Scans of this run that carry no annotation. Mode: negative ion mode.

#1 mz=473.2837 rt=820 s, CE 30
473.2834 (100), 59.0139 (24), 57.0345 (7), 389.9346 (6)

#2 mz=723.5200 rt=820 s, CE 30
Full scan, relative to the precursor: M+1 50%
188.8054 (100), 415.7093 (100), 660.8983 (94), 275.2041 (93), 140.1181 (88), 470.0728 (87), 304.2563 (87), 153.9382 (85), 203.1072 (85), 408.0498 (83), 233.2650 (83), 265.3144 (83), 132.1443 (81), 203.1319 (81)

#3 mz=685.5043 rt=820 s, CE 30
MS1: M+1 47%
381.4986 (100), 97.9987 (86), 76.1054 (85)

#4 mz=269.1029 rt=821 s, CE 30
72.9927 (100)

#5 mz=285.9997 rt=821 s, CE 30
59.0140 (100), 268.2052 (34), 201.9789 (25), 73.9989 (23)

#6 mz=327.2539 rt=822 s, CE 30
327.2562 (100), 59.0139 (73), 309.2434 (41), 241.2793 (23)

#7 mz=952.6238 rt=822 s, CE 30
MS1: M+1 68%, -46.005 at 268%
141.0167 (100), 765.8008 (13), 307.2663 (11), 375.2738 (10)

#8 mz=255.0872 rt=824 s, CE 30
255.2326 (100), 255.1971 (10), 255.2595 (2), 255.1622 (1), 255.1223 (1), 255.0872 (1)

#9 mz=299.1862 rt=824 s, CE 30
299.1891 (100), 59.0139 (82), 87.0089 (49), 97.0663 (34), 233.0432 (34), 217.0036 (31), 90.1107 (26)

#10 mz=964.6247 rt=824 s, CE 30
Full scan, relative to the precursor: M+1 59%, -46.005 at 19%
141.0167 (100), 167.1701 (5), 305.2492 (5), 934.9986 (5), 906.5143 (4), 125.9922 (4), 118.9987 (4)

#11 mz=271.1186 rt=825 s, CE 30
271.1206 (100), 87.0088 (36), 59.0137 (34), 57.0345 (21), 143.0707 (20), 74.9932 (19)

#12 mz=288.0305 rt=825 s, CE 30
59.0138 (100), 227.9733 (18), 203.9736 (11), 185.9638 (5), 228.9820 (3)

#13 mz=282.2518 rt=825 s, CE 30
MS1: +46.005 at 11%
282.2517 (100), 96.8581 (8), 119.0075 (7), 83.0502 (7), 130.8731 (6), 173.1230 (6)

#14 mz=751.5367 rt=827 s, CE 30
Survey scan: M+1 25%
302.2207 (100), 303.2235 (69), 301.2183 (61), 466.3214 (30), 258.2316 (23), 304.2281 (20), 751.5342 (19), 465.3225 (15), 257.2289 (14), 467.3253 (12), 140.0122 (11), 259.2338 (11), 447.3089 (10), 279.2330 (8)

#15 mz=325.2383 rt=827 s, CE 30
325.2376 (100), 204.0589 (33)

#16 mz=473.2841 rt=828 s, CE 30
473.2826 (100), 59.0138 (33), 113.0611 (7), 446.3611 (5)

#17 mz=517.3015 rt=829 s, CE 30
59.0139 (100), 279.9991 (35), 457.9112 (34), 113.0611 (32)

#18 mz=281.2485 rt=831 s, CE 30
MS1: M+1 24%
281.2486 (100), 52.5969 (1)

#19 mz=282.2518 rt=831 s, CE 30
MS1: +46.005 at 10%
282.2520 (100), 68.1095 (8), 100.1406 (7), 53.3578 (7), 256.9968 (7), 97.1398 (7), 72.9646 (6), 57.5879 (6)

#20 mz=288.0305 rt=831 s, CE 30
59.0138 (100), 227.9726 (15), 203.9731 (12), 228.9800 (4), 185.9629 (3), 272.8989 (2)

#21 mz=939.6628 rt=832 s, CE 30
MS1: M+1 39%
939.6654 (100), 154.0279 (3), 799.4636 (3), 225.0544 (3), 455.1619 (2)

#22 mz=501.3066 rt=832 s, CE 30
59.0137 (100), 304.8313 (30), 228.2555 (30), 348.9042 (30), 113.0609 (28)

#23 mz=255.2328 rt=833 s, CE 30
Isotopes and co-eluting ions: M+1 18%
255.2325 (100), 109.0303 (1)

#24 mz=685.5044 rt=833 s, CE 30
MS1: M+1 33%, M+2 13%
83.4715 (100), 349.5392 (98), 92.1003 (82), 108.0135 (79), 409.6746 (76)

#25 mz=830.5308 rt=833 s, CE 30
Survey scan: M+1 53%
301.2167 (100), 748.5272 (23), 464.3153 (22), 279.2329 (12), 257.2274 (12), 281.2493 (11), 446.3051 (9), 209.1805 (6), 604.2873 (6), 413.3612 (6), 267.2353 (5)

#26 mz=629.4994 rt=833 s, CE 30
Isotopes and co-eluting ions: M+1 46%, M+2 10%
249.5673 (100), 143.3275 (99), 89.7624 (94), 434.6541 (94)

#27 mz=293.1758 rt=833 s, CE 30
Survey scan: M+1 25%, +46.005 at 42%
193.1606 (100), 293.1779 (76), 249.1826 (39), 192.1147 (33), 82.8872 (32), 201.0737 (30), 286.8267 (29)

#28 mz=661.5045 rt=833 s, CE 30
213.1857 (100), 466.3337 (13), 95.8761 (10), 95.8903 (9), 351.8774 (8)

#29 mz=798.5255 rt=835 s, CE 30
281.2486 (100), 267.2324 (40), 295.2647 (26), 279.2320 (21), 716.5206 (20), 269.2481 (19), 255.2316 (19), 307.2639 (11), 311.2972 (9), 282.2491 (7), 415.2633 (5), 140.0118 (5), 599.2850 (4), 489.9697 (4)

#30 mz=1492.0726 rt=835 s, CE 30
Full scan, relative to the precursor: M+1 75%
281.2490 (100), 301.2161 (30), 282.2527 (22), 267.2330 (16), 742.5496 (15), 748.5271 (13), 717.5245 (13), 464.3139 (10), 268.2376 (9), 716.5261 (7), 255.2334 (7), 743.5451 (6), 269.2484 (5), 176.0183 (5)

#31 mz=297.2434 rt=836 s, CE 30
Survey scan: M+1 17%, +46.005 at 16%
297.2433 (100), 281.2637 (4)

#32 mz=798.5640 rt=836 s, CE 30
281.2486 (100), 267.2328 (49), 295.2649 (29), 798.5650 (22), 269.2475 (18), 716.5248 (13), 279.2329 (9), 255.2344 (7), 307.2630 (7), 281.2853 (6), 282.2517 (4), 293.2492 (4), 265.2230 (4), 519.8932 (3)

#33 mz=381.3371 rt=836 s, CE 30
381.3333 (100), 52.5669 (18), 166.6617 (16), 285.4032 (16)

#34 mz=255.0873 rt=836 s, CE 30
64.0653 (100)

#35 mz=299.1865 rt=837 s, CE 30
59.0139 (100), 299.1892 (93), 87.0088 (69)

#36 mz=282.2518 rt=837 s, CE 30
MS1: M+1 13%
282.2518 (100), 121.1553 (9), 105.4874 (8), 78.2202 (8), 145.9818 (7)

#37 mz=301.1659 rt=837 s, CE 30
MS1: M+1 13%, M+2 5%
218.0733 (100), 301.1666 (72), 286.1389 (68), 59.0138 (66), 87.0091 (42), 86.9189 (40), 63.0935 (40), 123.1024 (36), 79.0502 (35)

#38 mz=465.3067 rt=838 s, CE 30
59.0138 (100), 156.3664 (20), 134.5642 (20), 52.2501 (19), 79.4440 (19), 120.3613 (18), 106.4475 (18), 70.9964 (18)

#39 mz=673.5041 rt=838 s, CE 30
73.7879 (100), 209.8651 (97), 628.4438 (97), 94.6415 (84), 220.8759 (83), 104.1693 (82), 197.3078 (74)

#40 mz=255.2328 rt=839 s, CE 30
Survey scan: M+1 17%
255.2324 (100), 87.0085 (1)

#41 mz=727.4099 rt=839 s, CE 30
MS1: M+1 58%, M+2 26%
301.1661 (100), 279.2333 (13), 302.1698 (7), 217.0719 (5), 285.1361 (4), 600.8182 (4), 138.1822 (3), 536.3839 (3), 483.1521 (3), 392.8781 (3)

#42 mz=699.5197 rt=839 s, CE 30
251.2018 (100), 252.2057 (19), 377.7143 (19), 466.3315 (17), 107.8539 (16), 464.2010 (16)

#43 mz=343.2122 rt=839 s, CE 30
59.0139 (100), 87.0088 (46), 175.2163 (38), 265.0758 (35), 56.0692 (33), 244.2619 (33)

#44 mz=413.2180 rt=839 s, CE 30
59.0139 (100), 395.3199 (41), 60.4884 (33), 263.3702 (29), 178.4608 (27), 177.6253 (26), 206.2767 (26)

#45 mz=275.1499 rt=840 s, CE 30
275.1482 (100), 59.0138 (86), 211.1195 (47), 137.8473 (41), 166.1671 (39), 110.0542 (39), 165.9618 (37)

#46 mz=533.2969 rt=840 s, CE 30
59.0139 (100), 217.7122 (50), 57.6286 (47), 377.8643 (46), 181.6445 (45), 97.6789 (43), 83.4903 (42), 140.2112 (42), 254.3044 (41)

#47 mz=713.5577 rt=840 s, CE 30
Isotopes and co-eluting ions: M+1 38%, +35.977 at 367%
267.2314 (100), 268.2378 (71), 167.1562 (46), 644.3367 (43)

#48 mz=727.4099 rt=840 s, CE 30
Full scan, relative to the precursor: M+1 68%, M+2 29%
301.1659 (100), 302.1679 (64), 279.2332 (20), 265.2180 (15), 283.2592 (7), 267.2334 (7), 281.2495 (7), 303.1615 (6), 95.9948 (5), 269.2504 (5)

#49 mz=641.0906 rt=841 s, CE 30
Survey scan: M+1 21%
94.9968 (100), 173.0251 (88), 111.9765 (64)

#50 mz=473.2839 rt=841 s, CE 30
473.2832 (100), 59.0138 (26), 143.0708 (10), 113.0615 (8), 87.0094 (7), 125.0115 (6), 121.8847 (6), 405.3783 (6)

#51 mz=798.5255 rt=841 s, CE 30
281.2484 (100), 267.2329 (64), 269.2478 (26), 716.5250 (22), 293.2477 (17), 295.2642 (16), 255.2331 (13), 282.2511 (7), 253.2198 (6), 717.5296 (5), 307.2649 (5), 167.9653 (4)

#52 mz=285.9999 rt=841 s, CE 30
59.0138 (100), 147.8681 (35), 109.9560 (33)

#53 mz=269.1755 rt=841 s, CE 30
269.1780 (100), 74.0569 (63)

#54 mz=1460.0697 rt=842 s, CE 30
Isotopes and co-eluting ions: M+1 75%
281.2487 (100), 267.2329 (24), 716.5222 (18), 742.5390 (17), 269.2491 (11), 253.2170 (8), 255.2349 (7), 281.2856 (7), 282.2532 (4), 691.2607 (4), 328.3981 (4), 195.1119 (3), 390.9776 (3)

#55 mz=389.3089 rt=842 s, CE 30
59.0138 (100), 87.0091 (8), 68.3438 (5), 102.7583 (4), 352.0151 (4), 85.2644 (4), 124.3012 (4), 102.2415 (4), 71.3285 (4)

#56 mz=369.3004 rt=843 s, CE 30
369.3047 (100), 59.0139 (32), 239.9413 (21), 82.9284 (21), 272.2949 (18)

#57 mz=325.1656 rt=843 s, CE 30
325.1664 (100), 222.9152 (73)

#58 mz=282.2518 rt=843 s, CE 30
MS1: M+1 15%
282.2526 (100), 191.9218 (7), 83.0511 (7), 52.0054 (7)

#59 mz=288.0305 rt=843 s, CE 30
59.0138 (100), 227.9729 (15), 203.9724 (11), 185.9638 (6), 228.9816 (3)

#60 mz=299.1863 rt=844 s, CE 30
299.1887 (100), 59.0140 (68), 87.0087 (52)

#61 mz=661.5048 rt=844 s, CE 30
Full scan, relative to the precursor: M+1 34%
275.2135 (100), 134.5392 (93), 362.8964 (91), 76.4003 (87), 138.2315 (85)

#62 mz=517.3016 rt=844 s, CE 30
59.0139 (100), 335.7032 (49), 57.0346 (45), 171.8988 (38), 262.9413 (36)

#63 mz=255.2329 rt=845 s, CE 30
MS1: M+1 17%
255.2325 (100), 87.0086 (1)

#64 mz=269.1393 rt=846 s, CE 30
269.1396 (100), 89.0898 (77)

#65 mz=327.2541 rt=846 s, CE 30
327.2567 (100), 59.0139 (52), 99.0446 (20), 59.9491 (18), 148.8899 (16)

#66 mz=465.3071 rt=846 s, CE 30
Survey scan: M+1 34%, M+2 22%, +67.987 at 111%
59.0140 (100), 408.7598 (32), 64.0687 (29)

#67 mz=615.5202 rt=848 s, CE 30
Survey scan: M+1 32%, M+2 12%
174.0725 (100), 67.6488 (88), 118.2717 (84), 385.3522 (83)

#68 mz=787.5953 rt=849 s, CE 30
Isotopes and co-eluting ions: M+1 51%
787.5990 (100), 755.5770 (14), 198.0171 (12), 165.9915 (9), 370.3058 (9), 165.1786 (8)

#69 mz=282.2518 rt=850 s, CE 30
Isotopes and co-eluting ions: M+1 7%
282.2521 (100), 105.9797 (7), 69.4009 (7), 129.0376 (7)

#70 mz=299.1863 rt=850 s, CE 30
299.1883 (100), 59.0139 (99), 87.0091 (50), 113.0941 (39)

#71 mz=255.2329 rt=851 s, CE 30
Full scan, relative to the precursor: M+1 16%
255.2327 (100), 87.0088 (1)

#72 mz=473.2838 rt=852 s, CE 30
473.2824 (100), 59.0139 (26), 87.0086 (8), 368.9723 (6)

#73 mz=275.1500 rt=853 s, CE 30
59.0138 (100), 275.1537 (92), 143.0716 (51), 154.1271 (38), 108.0675 (37), 56.8927 (36), 50.9064 (34), 55.0861 (32), 112.0804 (31)

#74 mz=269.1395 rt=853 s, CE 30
145.9726 (100)

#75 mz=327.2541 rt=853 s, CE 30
327.2574 (100), 59.0139 (77), 99.0453 (28), 113.0610 (23), 55.9729 (21), 207.9915 (21)

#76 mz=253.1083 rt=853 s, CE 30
209.1549 (100)

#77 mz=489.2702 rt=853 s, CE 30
59.0138 (100), 87.0087 (64), 321.3621 (41), 469.9947 (41), 367.3296 (41)

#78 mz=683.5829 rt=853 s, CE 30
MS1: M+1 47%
474.3542 (100), 79.9942 (88), 221.6751 (87), 78.4050 (82), 93.2539 (80), 274.2785 (76)

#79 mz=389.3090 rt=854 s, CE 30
59.0138 (100), 87.0089 (11), 385.0916 (5), 84.9004 (4)

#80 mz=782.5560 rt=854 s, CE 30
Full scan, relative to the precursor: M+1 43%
288.2927 (100), 241.2172 (30), 722.5427 (10), 307.2659 (10), 179.9839 (8), 125.9801 (7), 162.1279 (7)

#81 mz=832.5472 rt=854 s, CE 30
759.6024 (100), 168.0430 (40), 301.2173 (22), 281.2488 (16), 267.2333 (15), 758.5737 (12), 269.2488 (11), 295.2637 (10), 750.5438 (7), 255.2323 (6), 283.2646 (6), 257.2275 (4), 466.3309 (4), 122.9856 (2)

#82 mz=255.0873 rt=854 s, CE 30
72.0461 (100)

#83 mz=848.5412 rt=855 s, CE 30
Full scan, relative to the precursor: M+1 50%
303.2332 (100), 283.2653 (41), 766.5392 (14), 301.2168 (13), 480.3059 (13), 96.9594 (10), 415.8776 (9), 304.2374 (9), 281.2450 (9), 259.2437 (8), 278.2841 (8), 392.3211 (7), 430.8289 (7), 95.0578 (6)

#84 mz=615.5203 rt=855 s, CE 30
105.3121 (100), 408.6206 (99), 291.2915 (97), 131.4259 (94), 103.9273 (89)

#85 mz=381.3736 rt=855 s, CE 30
381.3782 (100), 374.3425 (3), 87.7924 (3), 151.1705 (3)

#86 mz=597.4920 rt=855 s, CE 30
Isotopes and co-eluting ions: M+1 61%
82.5117 (100), 108.0461 (96), 149.4224 (88), 104.1902 (85), 68.1870 (82), 295.6388 (81), 133.8007 (80), 73.9937 (80), 114.8205 (71)

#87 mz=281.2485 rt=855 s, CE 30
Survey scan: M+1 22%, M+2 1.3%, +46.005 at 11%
281.2486 (100), 237.1861 (1)

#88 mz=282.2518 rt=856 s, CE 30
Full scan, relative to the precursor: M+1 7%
282.2519 (100), 149.3404 (9), 59.1938 (8), 156.6437 (8), 147.1553 (8), 66.0139 (7)

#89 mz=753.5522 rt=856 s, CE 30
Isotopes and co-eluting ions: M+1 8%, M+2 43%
302.2195 (100), 303.2238 (81), 301.2190 (71), 305.2501 (67), 279.2331 (53), 277.2178 (45), 753.5618 (40), 304.2255 (37), 306.2533 (34), 258.2319 (28), 295.2677 (25), 257.2287 (22), 253.0907 (17), 141.0739 (17)

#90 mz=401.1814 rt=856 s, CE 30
59.0139 (100), 337.0456 (25), 133.8652 (25), 62.9378 (22)

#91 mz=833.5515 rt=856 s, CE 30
759.6022 (100), 168.0431 (45), 760.6052 (9), 122.9851 (3)

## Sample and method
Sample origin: Caenorhabditis elegans
Mass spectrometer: Thermo Orbitrap ID-X Tribrid
This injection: material: whole worms (day 1 adults); time: day 1 adult; medium: NGM plates with OP50, 51 mM NaCl; method: negative mode lipidomics, C18; genotype: wild type; sample source: C.Elegans tissue
Dataset: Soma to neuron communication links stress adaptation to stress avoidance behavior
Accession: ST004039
